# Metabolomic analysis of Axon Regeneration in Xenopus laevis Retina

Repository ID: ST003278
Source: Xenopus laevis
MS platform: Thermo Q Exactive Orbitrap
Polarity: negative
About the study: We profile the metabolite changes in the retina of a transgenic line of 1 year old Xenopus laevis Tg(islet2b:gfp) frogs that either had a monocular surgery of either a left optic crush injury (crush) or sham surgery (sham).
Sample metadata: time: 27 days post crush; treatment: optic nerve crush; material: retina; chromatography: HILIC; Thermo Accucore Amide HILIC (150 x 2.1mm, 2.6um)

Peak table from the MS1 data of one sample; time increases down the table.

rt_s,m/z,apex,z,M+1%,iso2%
3,439.6844,2.5e4,-,-,-
3,187.8603,2.4e4,-,-,-
3,441.6814,2.0e4,-,-,-
3,189.8574,1.9e4,-,-,-
3,443.6783,1.4e4,-,-,-
4,215.8681,3.4e4,-,-,-
5,232.7637,8.9e3,-,-,-
5,163.8461,8.4e3,-,-,-
5,179.8398,5.9e3,-,-,-
5,297.8273,5.2e3,-,-,-
8,181.8601,6.4e3,-,-,-
8,132.8635,5.9e3,-,-,-
8,121.9120,2.5e3,-,-,-
9,157.8703,3.4e4,-,-,-
10,248.9604,3.5e4,-,-,-
10,180.8989,3.3e4,-,-,-
10,132.8685,2.4e4,-,-,-
10,102.9556,1.8e4,-,-,-
10,129.9747,1.6e4,-,-,-
10,384.9356,9.5e3,-,-,-
10,224.8032,6.8e3,-,-,-
10,238.9315,4.3e3,-,-,-
10,188.9325,3.8e3,-,-,-
10,115.0025,3.1e3,-,-,-
10,252.1086,2.7e3,-,-,-
11,421.2269,3.5e4,1,28,-
11,305.9634,3.0e4,-,-,-
11,142.8956,2.3e4,-,-,-
11,159.8685,1.7e4,-,-,-
11,158.8458,1.7e4,-,-,-
11,189.9310,1.6e4,-,-,-
11,123.9009,1.6e4,-,-,-
11,316.9480,1.4e4,-,-,-
11,264.9346,9.2e3,-,-,-
11,91.8758,4.8e3,-,-,-
11,439.6843,4.7e3,-,-,-
11,118.0134,4.0e3,-,-,-
11,197.9626,4.0e3,-,-,-
11,635.5587,3.6e3,-,-,-
11,992.3262,3.3e3,-,-,-
